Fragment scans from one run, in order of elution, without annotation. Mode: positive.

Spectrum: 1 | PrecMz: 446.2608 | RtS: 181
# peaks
143.117 | 155
159.111 | 152
171.075 | 148
180.070 | 93
188.102 | 157
198.085 | 208
231.175 | 94
247.109 | 128
275.126 | 122
279.134 | 999
//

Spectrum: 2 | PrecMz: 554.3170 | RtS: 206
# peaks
132.098 | 116
169.133 | 999
181.097 | 132
197.128 | 577
209.091 | 369
229.154 | 903
230.156 | 146
326.170 | 420
340.189 | 158
554.317 | 260
//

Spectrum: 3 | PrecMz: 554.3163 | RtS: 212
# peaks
169.133 | 954
170.136 | 141
197.127 | 641
209.093 | 259
213.122 | 200
226.118 | 135
229.153 | 999
326.170 | 898
327.173 | 150
554.316 | 211
//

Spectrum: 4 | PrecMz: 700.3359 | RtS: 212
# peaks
183.149 | 132
184.108 | 279
201.122 | 504
212.102 | 747
480.732 | 326
538.252 | 113
586.279 | 999
586.784 | 526
587.283 | 250
587.781 | 111
//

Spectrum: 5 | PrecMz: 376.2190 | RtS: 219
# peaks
86.097 | 138
110.070 | 133
116.069 | 259
120.080 | 999
176.036 | 134
192.101 | 145
194.048 | 220
233.163 | 149
250.073 | 113
263.137 | 90
//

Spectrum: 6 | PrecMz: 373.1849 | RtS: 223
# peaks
110.071 | 999
129.101 | 100
180.112 | 271
208.105 | 92
//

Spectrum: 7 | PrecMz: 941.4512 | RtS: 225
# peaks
212.101 | 372
309.152 | 122
394.243 | 97
422.237 | 256
502.249 | 920
503.252 | 238
650.346 | 127
713.342 | 999
714.343 | 418
941.451 | 746
//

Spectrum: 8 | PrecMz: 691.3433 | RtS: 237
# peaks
173.126 | 137
201.120 | 334
213.122 | 999
214.126 | 168
245.128 | 68
251.118 | 79
287.138 | 48
332.162 | 230
428.215 | 48
479.228 | 56
//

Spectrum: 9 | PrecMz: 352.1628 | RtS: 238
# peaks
120.080 | 65
130.065 | 220
132.079 | 284
142.061 | 57
144.079 | 323
146.058 | 188
159.090 | 999
160.088 | 80
170.059 | 172
335.135 | 73
//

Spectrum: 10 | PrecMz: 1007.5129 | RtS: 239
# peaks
204.085 | 123
213.121 | 999
214.124 | 131
274.089 | 158
292.100 | 58
312.190 | 53
366.136 | 44
//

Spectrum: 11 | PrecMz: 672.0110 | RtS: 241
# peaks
126.054 | 88
167.033 | 95
186.074 | 165
197.043 | 98
204.085 | 167
213.122 | 999
214.125 | 161
274.089 | 300
275.095 | 72
292.101 | 135
//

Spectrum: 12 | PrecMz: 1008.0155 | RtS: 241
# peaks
186.075 | 48
204.084 | 115
213.121 | 999
214.124 | 101
274.089 | 156
292.100 | 65
312.190 | 57
366.135 | 42
657.228 | 42
//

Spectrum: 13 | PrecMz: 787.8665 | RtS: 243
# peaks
136.073 | 163
203.101 | 999
204.102 | 111
274.136 | 97
299.136 | 235
327.133 | 388
328.135 | 111
426.200 | 77
428.207 | 85
497.264 | 104
//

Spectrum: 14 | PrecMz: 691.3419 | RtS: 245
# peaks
70.065 | 40
173.128 | 169
201.121 | 398
213.121 | 999
214.126 | 138
245.126 | 98
251.123 | 66
332.163 | 268
428.212 | 92
451.238 | 49
//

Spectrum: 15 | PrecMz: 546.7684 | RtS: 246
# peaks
84.080 | 74
104.052 | 78
129.102 | 190
146.059 | 151
159.088 | 221
183.146 | 194
188.069 | 999
189.076 | 176
205.096 | 234
529.252 | 89
//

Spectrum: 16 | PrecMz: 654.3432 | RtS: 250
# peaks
136.074 | 427
197.130 | 97
229.152 | 999
230.154 | 129
247.108 | 205
299.136 | 599
300.140 | 107
310.211 | 74
327.130 | 336
426.198 | 79
//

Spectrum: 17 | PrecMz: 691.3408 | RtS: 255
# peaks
104.051 | 88
173.126 | 160
201.122 | 330
213.120 | 999
214.125 | 109
245.125 | 50
251.117 | 52
298.172 | 53
332.163 | 196
479.230 | 77
//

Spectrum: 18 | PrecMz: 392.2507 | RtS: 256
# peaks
86.096 | 154
110.070 | 41
120.080 | 999
121.084 | 89
132.103 | 52
233.162 | 317
234.164 | 62
245.184 | 117
261.158 | 48
//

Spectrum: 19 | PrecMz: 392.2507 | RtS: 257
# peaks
86.096 | 146
120.079 | 999
121.083 | 115
233.161 | 242
245.183 | 90
//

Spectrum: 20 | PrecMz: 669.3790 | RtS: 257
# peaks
101.071 | 57
129.100 | 211
159.088 | 162
200.138 | 54
315.201 | 173
316.201 | 57
439.742 | 103
496.281 | 55
622.023 | 999
623.027 | 123
//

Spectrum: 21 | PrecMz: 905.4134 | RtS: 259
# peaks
120.080 | 455
136.074 | 268
185.089 | 227
253.115 | 284
299.134 | 542
327.130 | 802
332.156 | 191
426.197 | 284
437.198 | 999
438.201 | 236
//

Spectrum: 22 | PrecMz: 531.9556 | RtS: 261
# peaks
120.079 | 999
129.100 | 239
169.094 | 262
199.103 | 159
217.131 | 383
219.146 | 842
227.099 | 329
247.140 | 225
326.165 | 164
516.781 | 163
//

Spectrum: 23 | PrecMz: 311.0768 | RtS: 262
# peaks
92.049 | 191
108.043 | 374
154.059 | 127
155.066 | 82
156.010 | 420
156.075 | 999
173.056 | 74
218.020 | 80
245.100 | 130
311.077 | 193
//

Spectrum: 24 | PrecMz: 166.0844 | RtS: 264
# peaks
79.043 | 41
84.959 | 67
93.068 | 41
103.053 | 615
104.058 | 76
105.043 | 85
118.063 | 60
120.080 | 999
121.084 | 108
//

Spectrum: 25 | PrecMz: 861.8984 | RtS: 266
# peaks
136.072 | 222
157.095 | 116
185.091 | 269
253.116 | 166
299.136 | 403
327.131 | 583
350.165 | 999
351.167 | 239
426.197 | 174
513.206 | 118
//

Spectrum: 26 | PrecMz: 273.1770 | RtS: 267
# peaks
84.043 | 240
129.064 | 127
130.048 | 999
131.053 | 49
132.081 | 77
144.138 | 107
146.058 | 157
147.073 | 114
159.090 | 90
188.068 | 123
//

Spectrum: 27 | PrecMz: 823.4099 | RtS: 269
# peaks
159.112 | 376
226.116 | 334
323.167 | 566
392.186 | 999
395.223 | 294
410.203 | 442
473.204 | 347
578.272 | 404
640.359 | 686
775.380 | 346
//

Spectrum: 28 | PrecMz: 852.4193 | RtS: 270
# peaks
120.080 | 418
226.115 | 368
295.137 | 321
323.167 | 601
392.189 | 999
395.223 | 430
410.199 | 533
621.784 | 337
640.358 | 780
819.397 | 346
//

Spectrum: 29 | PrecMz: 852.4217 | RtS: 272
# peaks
120.080 | 401
226.117 | 409
295.138 | 340
323.166 | 459
372.221 | 318
392.189 | 999
395.224 | 348
410.197 | 495
621.786 | 356
640.358 | 713
//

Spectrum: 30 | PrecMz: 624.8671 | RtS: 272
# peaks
539.999 | 104
622.021 | 999
623.024 | 173
//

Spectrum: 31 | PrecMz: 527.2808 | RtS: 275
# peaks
72.081 | 122
120.079 | 999
136.074 | 629
182.078 | 148
219.147 | 800
235.141 | 280
247.140 | 422
265.152 | 260
281.145 | 182
283.140 | 129
//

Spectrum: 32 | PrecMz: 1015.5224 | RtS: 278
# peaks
372.219 | 999
572.233 | 557
572.737 | 461
677.300 | 772
677.801 | 727
678.305 | 291
902.162 | 340
902.494 | 383
902.831 | 442
1015.521 | 550
//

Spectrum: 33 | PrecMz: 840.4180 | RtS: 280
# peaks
229.151 | 505
322.151 | 660
323.153 | 125
350.145 | 999
351.148 | 244
513.206 | 758
514.210 | 257
584.276 | 121
612.273 | 316
613.277 | 141
//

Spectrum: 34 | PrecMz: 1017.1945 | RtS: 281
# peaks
372.221 | 999
470.228 | 450
572.235 | 702
572.737 | 477
677.300 | 844
677.804 | 788
902.494 | 634
1015.271 | 505
1015.521 | 553
1017.192 | 552
//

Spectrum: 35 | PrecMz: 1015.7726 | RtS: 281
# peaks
228.131 | 480
333.151 | 494
372.219 | 999
572.234 | 739
617.298 | 479
677.303 | 846
677.802 | 549
902.498 | 548
902.835 | 448
1015.769 | 471
//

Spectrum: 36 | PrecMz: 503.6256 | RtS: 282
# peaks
86.095 | 123
119.047 | 62
136.073 | 999
137.079 | 68
193.093 | 203
221.090 | 73
249.155 | 159
253.160 | 49
277.150 | 50
371.188 | 45
//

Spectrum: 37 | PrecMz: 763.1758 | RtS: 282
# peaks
136.072 | 162
187.105 | 999
215.099 | 128
226.115 | 169
340.181 | 130
357.209 | 564
709.654 | 165
709.901 | 124
710.156 | 130
763.176 | 216
//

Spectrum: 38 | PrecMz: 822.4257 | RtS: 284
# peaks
136.074 | 999
181.094 | 190
183.147 | 173
249.157 | 171
292.126 | 386
405.210 | 172
464.748 | 216
567.286 | 187
761.421 | 213
761.919 | 180
//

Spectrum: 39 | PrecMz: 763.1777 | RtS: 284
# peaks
129.101 | 142
136.074 | 232
187.106 | 999
188.109 | 133
215.101 | 175
226.114 | 324
357.206 | 440
709.406 | 147
709.659 | 208
709.900 | 165
//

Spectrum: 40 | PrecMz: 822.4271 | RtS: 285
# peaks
136.074 | 999
181.096 | 228
226.117 | 229
268.163 | 211
292.128 | 479
405.213 | 257
530.332 | 219
567.282 | 208
761.421 | 315
761.921 | 200
//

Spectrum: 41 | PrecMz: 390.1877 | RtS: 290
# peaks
130.063 | 46
165.075 | 43
191.053 | 55
192.061 | 146
193.069 | 999
194.072 | 94
198.124 | 138
322.125 | 551
323.128 | 87
390.187 | 299
//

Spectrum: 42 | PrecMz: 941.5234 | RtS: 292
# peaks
136.074 | 335
181.095 | 222
292.125 | 663
421.167 | 629
441.302 | 250
730.368 | 208
730.944 | 186
731.444 | 180
826.443 | 169
941.524 | 999
//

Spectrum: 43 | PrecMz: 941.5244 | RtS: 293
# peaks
136.074 | 515
181.095 | 326
197.126 | 197
231.167 | 203
292.126 | 999
421.166 | 727
441.301 | 315
730.366 | 185
730.940 | 199
941.524 | 921
//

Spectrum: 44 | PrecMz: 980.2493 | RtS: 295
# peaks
136.074 | 999
215.136 | 779
243.107 | 518
243.130 | 473
292.125 | 703
405.208 | 471
761.422 | 552
906.980 | 548
907.480 | 600
928.487 | 591
//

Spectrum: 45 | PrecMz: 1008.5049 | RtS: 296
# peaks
129.101 | 493
136.075 | 999
183.145 | 423
215.136 | 676
268.160 | 442
292.126 | 719
341.177 | 621
405.213 | 655
818.934 | 523
964.503 | 565
//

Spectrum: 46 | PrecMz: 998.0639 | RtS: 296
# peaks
249.156 | 227
258.106 | 386
277.151 | 198
405.208 | 565
441.300 | 278
534.248 | 570
730.944 | 160
843.450 | 165
882.984 | 155
998.063 | 999
//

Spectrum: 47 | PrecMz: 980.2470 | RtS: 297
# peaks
120.079 | 401
136.074 | 999
197.126 | 431
215.135 | 378
229.152 | 577
292.123 | 590
906.978 | 357
907.476 | 354
939.527 | 468
940.527 | 329
//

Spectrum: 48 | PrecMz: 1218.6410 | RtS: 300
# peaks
226.116 | 175
227.099 | 281
342.175 | 240
455.259 | 355
583.316 | 999
584.318 | 310
638.338 | 191
698.378 | 557
699.378 | 205
1032.594 | 243
//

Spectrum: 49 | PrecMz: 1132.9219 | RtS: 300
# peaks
233.124 | 360
261.120 | 379
442.190 | 349
568.325 | 421
649.313 | 429
734.362 | 448
734.864 | 344
807.895 | 403
826.444 | 999
827.449 | 409
//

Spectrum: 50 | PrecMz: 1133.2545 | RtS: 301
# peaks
233.124 | 453
568.325 | 611
649.312 | 619
734.863 | 439
769.427 | 463
826.446 | 999
827.449 | 457
864.439 | 439
864.937 | 491
939.529 | 482
//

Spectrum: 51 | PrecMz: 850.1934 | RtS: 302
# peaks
120.079 | 655
136.074 | 999
169.131 | 742
197.126 | 477
226.115 | 397
233.125 | 441
568.326 | 411
649.313 | 421
769.427 | 419
826.444 | 778
//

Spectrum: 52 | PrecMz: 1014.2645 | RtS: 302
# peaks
120.079 | 161
130.048 | 198
147.074 | 578
244.125 | 316
260.156 | 409
324.224 | 160
341.177 | 999
342.181 | 180
470.289 | 450
640.355 | 203
//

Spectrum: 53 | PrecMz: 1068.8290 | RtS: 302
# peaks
136.073 | 669
169.130 | 627
197.126 | 604
229.151 | 903
624.868 | 984
625.368 | 796
939.527 | 999
1065.096 | 613
1065.595 | 795
1066.096 | 678
//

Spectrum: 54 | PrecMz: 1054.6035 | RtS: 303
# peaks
136.074 | 217
227.172 | 290
292.125 | 322
390.233 | 161
421.166 | 298
441.301 | 286
518.289 | 220
647.330 | 593
648.334 | 210
1054.603 | 999
//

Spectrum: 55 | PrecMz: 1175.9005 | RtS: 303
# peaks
231.167 | 597
428.279 | 661
441.301 | 779
730.942 | 999
731.440 | 879
815.773 | 571
1080.239 | 762
1080.578 | 666
1151.677 | 976
1152.683 | 573
//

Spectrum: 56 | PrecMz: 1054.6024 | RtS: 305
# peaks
136.074 | 356
199.177 | 209
227.172 | 367
292.125 | 448
421.166 | 395
441.300 | 387
518.289 | 294
647.330 | 646
648.332 | 288
1054.603 | 999
//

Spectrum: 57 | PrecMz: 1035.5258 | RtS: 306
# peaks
120.078 | 490
323.167 | 485
392.187 | 811
395.220 | 277
410.196 | 421
491.255 | 478
635.842 | 500
636.344 | 287
640.355 | 999
641.359 | 370
//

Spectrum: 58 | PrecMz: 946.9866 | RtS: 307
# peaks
120.079 | 667
129.099 | 305
173.126 | 999
201.119 | 508
296.154 | 289
323.165 | 385
392.185 | 323
413.233 | 360
544.270 | 509
640.356 | 285
//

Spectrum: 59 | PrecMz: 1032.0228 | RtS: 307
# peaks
120.079 | 451
323.167 | 577
392.187 | 799
395.222 | 287
410.197 | 551
491.255 | 407
526.262 | 335
635.846 | 375
640.358 | 999
641.360 | 259
//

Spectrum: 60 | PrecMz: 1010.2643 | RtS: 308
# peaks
120.079 | 229
323.167 | 479
392.187 | 626
395.223 | 188
410.197 | 380
491.254 | 363
526.264 | 209
640.357 | 999
641.359 | 375
821.403 | 217
//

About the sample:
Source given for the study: food metagenome
MS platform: maXis
Run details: material: Cheese_cow_semi_hard_or_soft; setting: solid material, frozen; method: C18 reverse phase UHPLC, ESI positive, Bruker maXis impact HD; extract: ethanol-water (19:1)
Title: GFOP - Food - Beverage - Data set 1
Keywords: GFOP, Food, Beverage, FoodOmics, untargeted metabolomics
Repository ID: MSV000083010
